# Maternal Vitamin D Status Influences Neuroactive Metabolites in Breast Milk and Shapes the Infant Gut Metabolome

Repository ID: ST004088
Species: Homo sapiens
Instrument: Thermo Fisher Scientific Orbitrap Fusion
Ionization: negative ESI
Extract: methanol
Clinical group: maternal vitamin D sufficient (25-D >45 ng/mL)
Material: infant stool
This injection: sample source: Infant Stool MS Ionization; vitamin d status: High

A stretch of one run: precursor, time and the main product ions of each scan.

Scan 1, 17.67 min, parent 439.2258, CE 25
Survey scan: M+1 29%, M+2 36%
BEGIN PEAKS
202.0501 <7>
202.0788 <100>
202.1011 <9>
202.1144 <3>
END PEAKS

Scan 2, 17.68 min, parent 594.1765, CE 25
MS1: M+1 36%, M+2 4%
BEGIN PEAKS
101.9406 <2>
145.9306 <6>
202.0387 <3>
202.0501 <8>
202.0788 <100>
202.1011 <10>
202.1077 <4>
202.1135 <3>
458.1753 <2>
504.1823 <3>
594.1786 <24>
END PEAKS

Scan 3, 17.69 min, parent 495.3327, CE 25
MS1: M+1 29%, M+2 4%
BEGIN PEAKS
202.0501 <8>
202.0788 <100>
202.1012 <9>
202.1074 <5>
202.1135 <3>
495.3341 <8>
END PEAKS

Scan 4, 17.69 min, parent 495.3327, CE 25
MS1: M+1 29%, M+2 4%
BEGIN PEAKS
202.0387 <3>
202.0430 <3>
202.0788 <100>
202.1010 <9>
202.1079 <4>
202.1134 <3>
202.8881 <2>
END PEAKS

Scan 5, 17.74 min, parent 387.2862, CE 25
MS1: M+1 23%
BEGIN PEAKS
102.0557 <5>
202.0438 <5>
202.0500 <6>
202.0788 <100>
202.1013 <9>
202.1076 <6>
343.1659 <3>
END PEAKS

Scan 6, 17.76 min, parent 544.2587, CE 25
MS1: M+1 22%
BEGIN PEAKS
202.0445 <5>
202.0499 <7>
202.0788 <100>
202.1010 <11>
202.1074 <4>
202.8874 <3>
544.2605 <24>
END PEAKS

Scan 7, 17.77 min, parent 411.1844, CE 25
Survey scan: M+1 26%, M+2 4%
BEGIN PEAKS
96.9597 <6>
202.0501 <7>
202.0788 <100>
202.1010 <10>
202.1075 <4>
411.1853 <22>
END PEAKS

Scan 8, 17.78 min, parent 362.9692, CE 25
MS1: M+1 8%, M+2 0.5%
BEGIN PEAKS
118.9924 <21>
168.9894 <53>
169.9930 <2>
202.0500 <7>
202.0788 <100>
202.1012 <8>
202.1074 <4>
202.1135 <3>
202.8882 <3>
318.9577 <2>
318.9796 <59>
319.9830 <4>
END PEAKS

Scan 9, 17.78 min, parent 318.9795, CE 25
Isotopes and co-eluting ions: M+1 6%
BEGIN PEAKS
118.9923 <40>
168.9893 <100>
202.0788 <77>
202.1011 <10>
202.1074 <4>
202.1137 <3>
202.8863 <2>
318.9797 <80>
END PEAKS

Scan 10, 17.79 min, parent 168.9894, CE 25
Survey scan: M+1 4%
BEGIN PEAKS
67.7132 <2>
75.4108 <2>
79.4872 <3>
82.5903 <3>
88.5312 <2>
92.1175 <3>
106.4255 <2>
128.6762 <3>
138.5230 <3>
168.9894 <100>
END PEAKS

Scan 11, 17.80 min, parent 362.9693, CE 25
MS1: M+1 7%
BEGIN PEAKS
118.9924 <10>
168.9893 <36>
202.0498 <6>
202.0788 <100>
202.1011 <12>
202.1073 <4>
202.1144 <3>
202.8874 <3>
318.9798 <28>
319.9829 <3>
END PEAKS

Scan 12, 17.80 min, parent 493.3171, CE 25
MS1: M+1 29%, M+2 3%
BEGIN PEAKS
202.0445 <4>
202.0499 <7>
202.0788 <100>
202.1011 <11>
202.1074 <4>
202.8874 <4>
493.3189 <13>
END PEAKS

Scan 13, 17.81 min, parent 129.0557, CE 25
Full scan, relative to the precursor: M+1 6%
BEGIN PEAKS
85.0291 <19>
123.9845 <11>
129.0555 <100>
END PEAKS

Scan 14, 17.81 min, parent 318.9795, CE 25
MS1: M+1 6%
BEGIN PEAKS
118.9923 <38>
168.9893 <93>
169.9928 <3>
202.0432 <3>
202.0788 <100>
202.1011 <12>
202.1078 <6>
202.8880 <5>
318.9798 <60>
END PEAKS

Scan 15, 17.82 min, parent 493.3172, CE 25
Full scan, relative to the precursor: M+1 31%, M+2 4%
BEGIN PEAKS
202.0788 <100>
202.1012 <11>
202.1074 <4>
END PEAKS

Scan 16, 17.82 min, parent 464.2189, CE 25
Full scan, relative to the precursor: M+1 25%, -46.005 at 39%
BEGIN PEAKS
120.0816 <6>
124.0767 <3>
202.0788 <100>
202.1010 <10>
202.1078 <5>
202.8869 <3>
257.1662 <4>
289.1561 <14>
290.1582 <2>
418.2141 <7>
END PEAKS

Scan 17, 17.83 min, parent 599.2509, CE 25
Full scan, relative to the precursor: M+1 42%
BEGIN PEAKS
202.0435 <6>
202.0788 <100>
202.1012 <11>
202.1076 <5>
202.8853 <3>
257.1300 <9>
301.1196 <22>
553.3394 <5>
END PEAKS

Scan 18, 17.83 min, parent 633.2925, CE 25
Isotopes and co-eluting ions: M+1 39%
BEGIN PEAKS
202.0432 <6>
202.0788 <100>
202.1012 <11>
202.1078 <4>
255.1507 <3>
287.1404 <4>
331.1302 <3>
633.2936 <13>
END PEAKS

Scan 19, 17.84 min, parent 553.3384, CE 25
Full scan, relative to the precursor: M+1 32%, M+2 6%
BEGIN PEAKS
202.0436 <3>
202.0500 <3>
202.0788 <44>
202.1011 <4>
202.1076 <2>
202.8884 <1>
389.2698 <1>
461.1999 <1>
507.2039 <2>
553.3383 <100>
END PEAKS

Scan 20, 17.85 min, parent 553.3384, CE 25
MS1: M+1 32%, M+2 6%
BEGIN PEAKS
202.0433 <4>
202.0788 <100>
202.1011 <10>
202.1078 <4>
202.8857 <3>
389.2693 <2>
553.3384 <65>
END PEAKS

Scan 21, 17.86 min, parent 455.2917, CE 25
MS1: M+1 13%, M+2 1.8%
BEGIN PEAKS
96.9599 <10>
98.9559 <2>
202.0383 <2>
202.0433 <5>
202.0502 <7>
202.0788 <100>
202.1012 <10>
202.1075 <4>
202.8866 <3>
407.2807 <4>
408.2835 <73>
409.2862 <27>
410.2876 <2>
426.2942 <3>
455.2916 <2>
END PEAKS

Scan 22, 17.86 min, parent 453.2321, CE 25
BEGIN PEAKS
96.9599 <10>
202.0788 <15>
406.2677 <2>
407.2800 <100>
408.2834 <9>
425.2906 <6>
453.2315 <56>
END PEAKS

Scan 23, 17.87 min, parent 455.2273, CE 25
BEGIN PEAKS
96.9598 <10>
98.9556 <2>
202.0788 <79>
202.1011 <8>
202.1076 <5>
407.2809 <7>
408.2839 <100>
409.2868 <19>
426.2946 <5>
END PEAKS

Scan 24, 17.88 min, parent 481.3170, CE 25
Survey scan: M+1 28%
BEGIN PEAKS
202.0502 <9>
202.0788 <100>
202.1011 <10>
202.1074 <3>
202.1135 <3>
202.8881 <3>
481.3170 <94>
END PEAKS

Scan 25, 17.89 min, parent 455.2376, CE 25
BEGIN PEAKS
96.9599 <15>
98.9556 <3>
202.0501 <9>
202.0788 <100>
202.1010 <10>
202.1076 <2>
202.8871 <3>
407.2802 <5>
408.2835 <84>
409.2863 <17>
426.2944 <5>
455.2327 <29>
END PEAKS

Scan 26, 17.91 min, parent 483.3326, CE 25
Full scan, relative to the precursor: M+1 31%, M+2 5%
BEGIN PEAKS
202.0318 <2>
202.0504 <6>
202.0788 <100>
202.1011 <10>
202.1074 <4>
202.8869 <3>
483.3331 <29>
END PEAKS

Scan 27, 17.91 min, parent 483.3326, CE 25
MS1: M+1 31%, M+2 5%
BEGIN PEAKS
202.0322 <3>
202.0361 <2>
202.0439 <7>
202.0501 <6>
202.0788 <100>
202.1010 <10>
202.1076 <5>
202.1197 <2>
483.3328 <8>
END PEAKS

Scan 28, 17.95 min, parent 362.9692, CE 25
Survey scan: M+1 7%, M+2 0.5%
BEGIN PEAKS
118.9923 <16>
168.9893 <57>
202.0385 <3>
202.0788 <100>
202.1012 <10>
202.1074 <7>
202.1135 <3>
202.8878 <3>
318.9798 <44>
319.9825 <3>
END PEAKS

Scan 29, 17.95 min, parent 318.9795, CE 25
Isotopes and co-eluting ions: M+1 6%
BEGIN PEAKS
118.9923 <38>
168.9893 <100>
202.0788 <72>
202.1010 <9>
202.1074 <3>
202.8877 <3>
318.9797 <78>
END PEAKS

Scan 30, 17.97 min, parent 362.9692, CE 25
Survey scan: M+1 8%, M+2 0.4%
BEGIN PEAKS
118.9923 <13>
168.9893 <40>
202.0788 <100>
202.0959 <13>
202.1010 <11>
202.1076 <7>
202.1201 <2>
202.8867 <5>
318.9798 <31>
319.9825 <2>
END PEAKS
